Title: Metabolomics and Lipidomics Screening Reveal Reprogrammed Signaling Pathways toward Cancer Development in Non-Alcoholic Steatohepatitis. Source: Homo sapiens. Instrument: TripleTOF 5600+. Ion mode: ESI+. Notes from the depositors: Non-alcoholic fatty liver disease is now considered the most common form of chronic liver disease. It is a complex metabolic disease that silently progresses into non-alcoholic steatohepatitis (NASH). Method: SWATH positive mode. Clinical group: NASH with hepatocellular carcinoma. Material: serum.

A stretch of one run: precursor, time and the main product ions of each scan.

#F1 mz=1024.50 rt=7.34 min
strong (above 33% of base peak): m/z 1003.530; 1005.303; 1004.549; 1001.543; 112.896
medium (8-33%): m/z 1009.292; 1007.364; 1006.512; 1001.688; 968.183; 958.199; 956.163; 842.237; 1018.533; 1016.308; 1007.601; 1005.451; 1005.549

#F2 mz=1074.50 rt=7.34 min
strong (above 33% of base peak): m/z 1066.536; 1072.733; 1071.624; 1070.316; 1056.602; 112.896; 114.890; 1051.238; 1036.600; 998.607; 630.485; 1072.614; 1056.221; 958.221; 942.140
medium (8-33%): m/z 714.383; 341.023; 1061.804

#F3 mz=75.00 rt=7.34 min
strong (above 33% of base peak): m/z 59.050
medium (8-33%): m/z 69.044; 53.002; 60.047; 61.035
weak (below 8%): m/z 55.056; 51.022; 60.080; 58.064; 72.079; 54.038; 57.068; 56.049; 58.028; 53.039; 50.013; 72.046

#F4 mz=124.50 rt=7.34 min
strong (above 33% of base peak): m/z 118.087; 58.065; 59.050
medium (8-33%): m/z 65.038; 59.073; 122.096; 121.031; 73.065; 91.054; 72.082; 117.066; 77.037; 93.056; 81.070
weak (below 8%): m/z 109.013; 119.090; 57.072; 70.063

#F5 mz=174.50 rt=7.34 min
strong (above 33% of base peak): m/z 149.025; 135.045; 138.067; 163.042; 107.050; 158.099
medium (8-33%): m/z 128.065; 118.085; 162.116; 130.071; 171.149; 105.070; 151.101; 133.103; 84.959; 120.083; 155.155; 93.063

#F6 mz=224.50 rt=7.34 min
strong (above 33% of base peak): m/z 205.158; 149.023; 159.064
medium (8-33%): m/z 85.030; 220.184; 177.128; 165.054; 214.090; 91.055; 158.026; 145.101; 93.070; 219.173; 188.075; 129.068; 69.070; 206.165; 161.094

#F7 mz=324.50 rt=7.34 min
strong (above 33% of base peak): m/z 290.188; 133.089; 303.076; 317.121; 321.133
medium (8-33%): m/z 177.112; 283.181; 305.150; 305.101; 112.895; 304.207; 322.217; 275.096; 89.060; 59.062; 199.171; 308.196; 247.142

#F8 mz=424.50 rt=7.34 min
strong (above 33% of base peak): m/z 409.183; 410.188; 411.210
medium (8-33%): m/z 385.207; 412.206
weak (below 8%): m/z 402.232; 404.193; 133.086; 419.259; 416.210; 103.039; 405.194; 399.188; 413.217; 89.060; 366.238; 403.233; 177.114

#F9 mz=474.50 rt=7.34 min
strong (above 33% of base peak): m/z 472.274; 463.290; 341.016; 445.117; 455.247; 469.207; 445.275; 429.087; 464.294
medium (8-33%): m/z 446.121; 221.083; 447.117; 451.176; 457.235; 342.015; 147.063; 456.257; 462.143

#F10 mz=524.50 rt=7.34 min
strong (above 33% of base peak): m/z 281.049; 501.240; 282.049
medium (8-33%): m/z 515.279; 519.136; 503.104; 513.230; 502.254; 326.966; 221.085; 505.295; 519.311; 516.269; 520.300; 509.194; 283.050; 520.138; 499.263

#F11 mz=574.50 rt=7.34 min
strong (above 33% of base peak): m/z 555.228; 561.308; 556.350; 572.337; 562.321; 557.254; 553.226; 569.220
medium (8-33%): m/z 564.325; 471.286; 557.354; 554.220; 569.346; 563.320; 559.294; 497.233; 551.196; 556.247

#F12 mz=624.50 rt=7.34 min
strong (above 33% of base peak): m/z 612.321; 616.370; 610.190; 355.070; 611.182; 613.240; 612.186; 617.370
medium (8-33%): m/z 356.071; 613.313; 586.358; 615.243; 601.273; 357.067; 605.348; 614.312; 281.053; 574.365

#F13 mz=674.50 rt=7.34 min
strong (above 33% of base peak): m/z 654.327; 672.336; 656.359; 670.353; 658.316; 655.334; 665.401; 659.286; 429.092; 662.384; 657.359
medium (8-33%): m/z 669.361; 341.022; 610.297; 668.395; 616.374; 663.409; 355.068

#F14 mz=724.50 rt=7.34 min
strong (above 33% of base peak): m/z 654.325; 721.369; 709.428; 683.418; 638.346; 655.341; 642.383; 717.310; 684.418; 713.456; 703.295; 707.421; 712.460; 708.395; 698.428; 715.383
medium (8-33%): m/z 703.214; 713.331

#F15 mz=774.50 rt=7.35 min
strong (above 33% of base peak): m/z 765.397; 766.395; 767.416; 753.396
medium (8-33%): m/z 769.403; 727.434; 768.428; 758.215; 755.403; 764.461; 725.429; 728.459; 754.397; 750.427; 757.445; 760.202; 759.212; 754.366

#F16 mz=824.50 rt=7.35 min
strong (above 33% of base peak): m/z 765.403; 794.497; 749.418; 808.490; 818.372; 811.490; 822.523; 355.083
medium (8-33%): m/z 807.496; 751.412; 430.112; 820.437; 819.491; 813.430; 811.375; 809.311; 809.518; 803.464

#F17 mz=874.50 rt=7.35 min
strong (above 33% of base peak): m/z 860.489; 851.460; 852.487; 861.498; 850.451; 864.478; 867.608; 865.522; 850.513
medium (8-33%): m/z 862.527; 794.474; 558.816; 676.412; 867.498; 792.322; 724.474; 530.551; 112.896

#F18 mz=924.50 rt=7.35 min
strong (above 33% of base peak): m/z 907.272; 922.006; 429.078; 886.199; 908.279; 918.528; 752.357; 810.281; 914.449; 910.465; 908.391; 910.221; 920.545; 906.500; 911.492; 907.451; 112.896
medium (8-33%): m/z 922.491

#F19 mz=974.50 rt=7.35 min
strong (above 33% of base peak): m/z 971.544; 961.858; 704.367; 964.419; 962.193; 961.595; 961.481; 694.392; 968.304; 967.147; 848.224; 112.894; 708.361; 660.421; 969.173
medium (8-33%): m/z 966.352; 964.562; 962.510

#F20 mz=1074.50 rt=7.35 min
strong (above 33% of base peak): m/z 1058.481; 1056.120; 1014.229
medium (8-33%): m/z 1061.428; 1059.634; 812.287; 1061.681; 1056.331; 114.893; 1030.621; 978.454; 962.160; 112.895; 1074.488; 1070.576; 1064.172; 992.120; 948.189

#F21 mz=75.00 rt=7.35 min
strong (above 33% of base peak): m/z 59.050
medium (8-33%): m/z 69.044; 60.049; 61.029
weak (below 8%): m/z 58.874; 72.081; 55.054; 53.004; 60.083; 58.030; 70.063; 73.066; 56.053; 61.041; 67.059; 54.040; 51.025; 50.013

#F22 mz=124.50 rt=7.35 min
strong (above 33% of base peak): m/z 118.088; 58.066
medium (8-33%): m/z 65.040; 59.050; 73.065; 77.039; 72.083; 121.030; 121.085; 59.074; 108.082
weak (below 8%): m/z 71.052; 55.054; 91.057; 117.067; 112.053; 109.080; 122.105

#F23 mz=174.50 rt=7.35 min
strong (above 33% of base peak): m/z 138.065; 149.024; 135.045; 163.039
medium (8-33%): m/z 158.096; 162.114; 93.068; 133.063; 107.051; 84.960; 133.099; 79.054; 156.084; 150.026; 105.070; 77.039; 89.058; 111.085

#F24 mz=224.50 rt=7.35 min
strong (above 33% of base peak): m/z 205.157; 149.022; 220.179; 165.052; 159.064
medium (8-33%): m/z 85.027; 222.110; 219.173; 188.071; 93.068; 91.053; 129.064; 187.095; 214.087; 117.059; 145.100; 177.127; 155.071

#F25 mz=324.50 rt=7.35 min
strong (above 33% of base peak): m/z 290.189; 304.201; 303.075; 291.182; 319.116; 311.166; 303.137
medium (8-33%): m/z 317.116; 133.088; 112.896; 89.059; 263.129; 239.151; 177.112; 305.157; 301.147; 59.058; 305.090

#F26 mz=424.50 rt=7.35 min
strong (above 33% of base peak): m/z 409.184; 410.189; 411.204
medium (8-33%): m/z 412.208; 385.208; 404.195
weak (below 8%): m/z 402.235; 133.086; 399.185; 419.265; 416.213; 413.228; 401.255; 366.237; 353.179; 177.112; 103.038; 407.887

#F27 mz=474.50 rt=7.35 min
strong (above 33% of base peak): m/z 472.276; 455.248; 463.289; 341.020; 445.120; 429.086
medium (8-33%): m/z 445.275; 451.179; 464.300; 342.019; 469.203; 456.256; 446.120; 459.250; 430.092; 457.265; 462.291; 369.122

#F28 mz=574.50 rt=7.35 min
strong (above 33% of base peak): m/z 561.312; 556.352; 555.243; 557.262; 557.354; 553.222; 572.345
medium (8-33%): m/z 556.260; 562.321; 569.227; 554.224; 564.326; 568.332; 471.288; 559.297; 301.196; 476.318; 571.237

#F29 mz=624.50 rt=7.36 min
strong (above 33% of base peak): m/z 612.319; 616.374; 355.069; 613.316; 610.184; 614.305
medium (8-33%): m/z 356.068; 611.185; 221.085; 601.259; 617.374; 613.253; 574.359; 615.263; 612.187; 610.302; 622.341; 613.198

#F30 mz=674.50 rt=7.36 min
strong (above 33% of base peak): m/z 654.324; 656.346; 655.332; 672.326
medium (8-33%): m/z 429.084; 660.410; 616.366; 341.018; 668.338; 666.350; 651.224; 642.404; 599.369; 670.318; 663.470; 670.378; 665.417; 653.343

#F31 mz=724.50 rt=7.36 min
strong (above 33% of base peak): m/z 683.416; 711.410; 709.405; 654.321; 638.345; 684.421; 599.349; 655.320; 639.354; 598.354; 715.448; 710.410; 703.340; 713.233; 683.357
medium (8-33%): m/z 624.392; 695.404; 643.368

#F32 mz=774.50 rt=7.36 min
strong (above 33% of base peak): m/z 765.399; 767.427; 753.403; 768.438; 766.402
medium (8-33%): m/z 750.439; 760.225; 755.373; 756.451; 759.229; 758.237; 754.409; 763.389; 751.438; 770.385; 728.455; 769.399; 680.359

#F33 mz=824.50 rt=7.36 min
strong (above 33% of base peak): m/z 765.382; 750.423; 794.484; 809.454; 806.480; 766.389; 822.445; 820.533; 810.492; 805.402; 807.339
medium (8-33%): m/z 112.897; 355.071; 821.416; 814.445; 804.497; 795.500; 749.446

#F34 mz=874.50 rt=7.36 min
strong (above 33% of base peak): m/z 850.459; 861.506; 851.461; 765.403; 860.511; 854.500; 838.492; 852.504; 766.383; 865.480; 853.494; 864.422; 863.568; 870.323; 840.510; 837.523
medium (8-33%): m/z 820.466; 864.476

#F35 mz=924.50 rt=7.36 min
strong (above 33% of base peak): m/z 908.399; 909.461; 907.240; 810.302; 920.408; 910.461; 910.197; 752.331; 905.499
medium (8-33%): m/z 908.247; 913.676; 870.279; 861.320; 748.345; 470.575; 112.892; 692.374; 920.318

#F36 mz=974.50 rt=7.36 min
strong (above 33% of base peak): m/z 958.186; 972.586; 960.517; 960.146; 970.578; 961.519; 950.581; 960.355; 972.543; 959.520; 952.329; 956.184; 826.294; 692.398; 972.151; 112.892; 963.568
medium (8-33%): m/z 900.200

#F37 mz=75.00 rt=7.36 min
strong (above 33% of base peak): m/z 59.049
medium (8-33%): m/z 69.043; 53.002; 60.048
weak (below 8%): m/z 61.026; 53.039; 70.067; 65.037; 60.078; 72.080; 55.053; 72.045; 62.018; 60.988; 56.050; 58.062; 63.995; 73.063

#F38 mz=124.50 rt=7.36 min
strong (above 33% of base peak): m/z 118.087; 58.065
medium (8-33%): m/z 65.038; 59.072; 59.050; 77.037; 121.029; 122.095; 73.065; 72.082; 91.053; 109.009; 93.059
weak (below 8%): m/z 57.070; 84.960; 111.079; 79.054; 70.066

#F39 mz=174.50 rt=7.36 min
strong (above 33% of base peak): m/z 149.024; 135.044; 163.039; 138.067; 162.116; 118.078; 115.053
medium (8-33%): m/z 170.103; 120.080; 117.060; 73.066; 107.049; 93.068; 81.069; 151.098; 119.083; 133.094; 140.051

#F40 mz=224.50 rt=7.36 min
strong (above 33% of base peak): m/z 205.159; 149.024; 159.066; 165.056
medium (8-33%): m/z 220.181; 85.029; 188.071; 93.070; 136.076; 77.040; 187.100; 177.057; 171.102; 203.145; 222.118; 219.181; 69.071; 206.165

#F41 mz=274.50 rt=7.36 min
strong (above 33% of base peak): m/z 149.023
medium (8-33%): m/z 130.049; 150.027
weak (below 8%): m/z 205.086; 133.085; 57.069; 261.112; 121.029; 136.076; 267.152; 265.122; 215.074; 239.155; 84.043; 129.065; 147.075; 161.096; 258.182

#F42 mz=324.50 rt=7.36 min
strong (above 33% of base peak): m/z 290.184; 303.076; 133.084; 283.176; 317.116; 291.191; 89.059; 303.137; 112.894; 304.202; 305.153; 305.100; 322.215; 197.927; 319.111; 297.165; 318.194; 305.204

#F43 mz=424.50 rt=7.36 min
strong (above 33% of base peak): m/z 409.183; 410.189
medium (8-33%): m/z 411.202; 412.209
weak (below 8%): m/z 385.205; 404.192; 402.236; 416.216; 133.084; 419.261; 399.188; 103.038; 87.043; 401.255; 413.216; 89.058; 366.237; 386.208

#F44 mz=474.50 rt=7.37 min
strong (above 33% of base peak): m/z 472.273; 455.244; 341.020; 445.117; 463.290
medium (8-33%): m/z 429.087; 456.259; 446.116; 469.208; 451.182; 342.017; 464.291; 447.119; 133.085; 221.084; 217.106; 430.095; 343.019

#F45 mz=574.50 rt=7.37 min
strong (above 33% of base peak): m/z 561.315; 556.354; 553.234; 572.351; 569.250; 555.241
medium (8-33%): m/z 562.330; 557.353; 557.266; 564.339; 301.192; 559.269; 499.246; 563.324; 566.316; 571.337; 471.295; 567.221

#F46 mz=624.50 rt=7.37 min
strong (above 33% of base peak): m/z 612.316; 610.181; 616.366; 611.187; 355.069; 612.181; 613.314; 613.256; 614.325
medium (8-33%): m/z 221.083; 574.359; 617.368; 356.073; 608.336; 543.266; 609.343; 281.047; 531.311

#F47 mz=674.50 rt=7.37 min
strong (above 33% of base peak): m/z 654.326; 672.339; 656.330
medium (8-33%): m/z 655.318; 429.090; 668.386; 669.352; 659.294; 657.336; 668.332; 670.347; 430.089; 652.361; 671.343; 598.368; 663.367; 658.329; 341.016

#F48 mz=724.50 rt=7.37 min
strong (above 33% of base peak): m/z 654.332; 684.415; 709.428; 707.419; 697.441; 655.328; 683.409; 712.364; 656.325; 624.380
medium (8-33%): m/z 638.363; 705.313; 598.357; 704.337; 706.337; 702.300; 698.436; 710.421

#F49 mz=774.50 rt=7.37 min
strong (above 33% of base peak): m/z 765.399; 767.427; 768.423; 766.407
medium (8-33%): m/z 758.216; 753.398; 754.413; 750.417; 751.424; 727.442; 759.235; 728.443; 756.458; 769.433; 760.224; 755.415; 769.386; 753.471

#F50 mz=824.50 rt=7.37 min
strong (above 33% of base peak): m/z 749.422; 765.391; 766.393; 807.384; 794.465; 806.467; 817.391; 814.388; 822.421; 818.499; 804.381; 355.083; 820.486
medium (8-33%): m/z 811.374; 815.462; 642.400; 820.420; 817.515

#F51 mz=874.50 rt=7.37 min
strong (above 33% of base peak): m/z 860.500; 861.495; 852.468; 865.503; 862.506; 851.457; 792.324; 866.443; 868.194; 854.423
medium (8-33%): m/z 864.497; 864.448; 765.402; 767.408; 855.498; 851.514; 838.511; 839.470

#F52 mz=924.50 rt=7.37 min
strong (above 33% of base peak): m/z 908.263; 694.356; 906.518; 905.494; 908.489; 906.254; 903.480; 907.234; 810.292; 770.308; 341.028
medium (8-33%): m/z 922.011; 912.367; 910.512; 112.897; 824.233; 690.400; 586.501

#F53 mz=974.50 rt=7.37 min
strong (above 33% of base peak): m/z 930.513; 844.247; 971.536; 958.160; 958.545; 112.895; 974.505; 965.550; 914.241; 616.421; 972.539; 969.521; 966.761; 965.313; 954.296; 952.508; 877.477; 810.316

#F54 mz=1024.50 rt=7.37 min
strong (above 33% of base peak): m/z 1002.576; 1005.543; 1014.666; 1003.536; 1016.530; 1014.393; 1004.096; 960.216; 1014.244; 1008.800; 1007.428; 1003.326; 112.895; 944.210; 928.220; 922.252; 878.431
medium (8-33%): m/z 1022.495

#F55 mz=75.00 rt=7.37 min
strong (above 33% of base peak): m/z 59.054
medium (8-33%): m/z 69.046; 61.035; 53.002; 60.049; 58.065
weak (below 8%): m/z 60.082; 72.084; 55.055; 53.039; 73.064; 72.043; 65.039; 56.050; 68.054; 57.032; 58.028; 57.057

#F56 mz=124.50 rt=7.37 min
strong (above 33% of base peak): m/z 118.085; 58.064
medium (8-33%): m/z 59.049; 59.071; 73.064; 65.038; 91.053; 121.027; 122.097; 77.038; 55.054
weak (below 8%): m/z 108.076; 72.080; 121.068; 109.095; 84.959; 114.090; 93.059

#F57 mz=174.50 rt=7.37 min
strong (above 33% of base peak): m/z 149.021; 135.042; 138.064; 133.093; 132.077; 170.096; 77.038; 120.079; 105.071; 163.039; 152.105
medium (8-33%): m/z 91.053; 119.086; 162.109; 107.048; 131.082; 159.070; 143.073

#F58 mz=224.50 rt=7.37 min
strong (above 33% of base peak): m/z 205.158; 149.023; 220.187
medium (8-33%): m/z 85.027; 159.064; 165.054; 91.052; 130.070; 205.082; 206.164; 217.110; 93.068; 188.071; 187.096; 117.068; 177.127; 77.037; 177.051

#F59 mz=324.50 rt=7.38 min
strong (above 33% of base peak): m/z 290.192; 303.077; 311.134; 322.215; 321.129; 197.926; 319.092; 133.086; 304.206; 301.141; 283.178
medium (8-33%): m/z 89.060; 112.897; 162.092; 297.182; 305.104; 316.207; 177.110

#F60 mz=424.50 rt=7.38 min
strong (above 33% of base peak): m/z 409.183
medium (8-33%): m/z 411.204; 410.189
weak (below 8%): m/z 412.215; 385.206; 402.229; 404.192; 416.212; 133.087; 399.186; 103.040; 419.269; 401.257; 87.044; 405.198; 366.238; 177.111; 89.060

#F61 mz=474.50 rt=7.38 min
strong (above 33% of base peak): m/z 472.276; 455.245; 341.019; 463.292; 445.118
medium (8-33%): m/z 456.258; 429.087; 469.205; 451.181; 457.251; 342.019; 445.268; 446.120; 459.292; 447.121; 147.066; 464.292; 462.153

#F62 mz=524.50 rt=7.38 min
strong (above 33% of base peak): m/z 281.052; 501.252
medium (8-33%): m/z 513.238; 515.292; 503.104; 282.055; 504.106; 519.307; 147.065; 519.146; 517.283; 341.026; 520.141; 509.196; 502.253; 503.251; 415.037; 520.301

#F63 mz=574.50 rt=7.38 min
strong (above 33% of base peak): m/z 561.314; 556.354; 555.242; 572.344; 553.228; 562.306; 569.256
medium (8-33%): m/z 557.357; 568.346; 559.292; 554.230; 471.301; 571.285; 557.260; 131.083; 556.238; 302.199; 221.086

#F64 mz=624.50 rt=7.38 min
strong (above 33% of base peak): m/z 610.184; 612.316; 611.182; 355.073; 616.371; 617.380; 612.194; 614.316
medium (8-33%): m/z 574.357; 613.196; 586.376; 613.330; 613.251; 221.082; 356.072; 615.257; 357.071; 614.192

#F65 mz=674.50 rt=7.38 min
strong (above 33% of base peak): m/z 654.322; 672.337; 659.295; 670.340; 656.350; 655.346
medium (8-33%): m/z 668.357; 669.357; 657.266; 660.362; 662.380; 429.088; 430.087; 617.396; 616.368; 655.265; 651.362; 658.344

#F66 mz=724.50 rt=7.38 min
strong (above 33% of base peak): m/z 709.424; 638.354; 654.337; 642.387; 683.421; 710.442; 721.377; 685.418; 722.379; 644.356; 655.323; 701.314
medium (8-33%): m/z 715.445; 718.330; 697.444; 652.363; 624.374; 705.417

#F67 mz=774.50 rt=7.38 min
strong (above 33% of base peak): m/z 765.394; 767.413; 766.399
medium (8-33%): m/z 750.433; 753.408; 768.429; 754.419; 680.332; 769.410; 758.219; 727.442; 755.397; 756.469; 751.457; 771.410; 669.398; 756.385; 764.439

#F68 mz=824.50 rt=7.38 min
strong (above 33% of base peak): m/z 749.413; 808.459; 794.476; 709.451; 765.406; 806.380; 722.367; 801.426; 112.894; 526.537; 812.299; 754.442; 750.421; 739.459; 355.071
medium (8-33%): m/z 817.302; 811.386; 810.429

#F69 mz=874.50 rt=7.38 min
strong (above 33% of base peak): m/z 838.517; 860.477; 852.471; 854.485; 868.522; 839.499; 767.407; 850.438; 861.500; 840.508
medium (8-33%): m/z 864.461; 869.538; 853.429; 727.418; 766.391; 837.485; 851.448; 818.497

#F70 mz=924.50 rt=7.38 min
strong (above 33% of base peak): m/z 906.490; 916.397; 922.288; 908.504; 794.322; 907.275; 909.452; 911.442; 922.013; 909.256; 906.238; 748.350; 917.553; 112.894; 922.569; 912.226; 908.238; 905.576

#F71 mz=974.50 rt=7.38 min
strong (above 33% of base peak): m/z 961.549; 971.548; 972.587; 950.565; 962.555; 112.897; 956.164
medium (8-33%): m/z 694.396; 963.525; 970.576; 966.138; 960.659; 958.226; 952.273; 924.380; 898.241; 770.308; 562.498

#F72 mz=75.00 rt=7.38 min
strong (above 33% of base peak): m/z 59.050
medium (8-33%): m/z 69.044; 72.081; 60.044; 53.039; 53.001; 61.031
weak (below 8%): m/z 70.065; 58.063; 58.875; 67.054; 73.064; 56.048; 60.078; 60.057; 55.054; 54.003; 57.057

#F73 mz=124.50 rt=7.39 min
strong (above 33% of base peak): m/z 118.085; 58.064
medium (8-33%): m/z 59.048; 73.064; 65.038; 72.079; 59.071; 117.052; 121.027; 91.053; 93.057; 114.089; 77.037; 108.079; 109.011; 119.087; 81.068
weak (below 8%): m/z 92.041

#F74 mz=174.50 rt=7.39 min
strong (above 33% of base peak): m/z 149.023; 135.044; 138.066; 91.052; 163.040; 121.029; 162.116
medium (8-33%): m/z 77.036; 135.105; 120.081; 133.065; 157.092; 170.096; 105.069; 170.123; 95.086; 105.032; 118.086
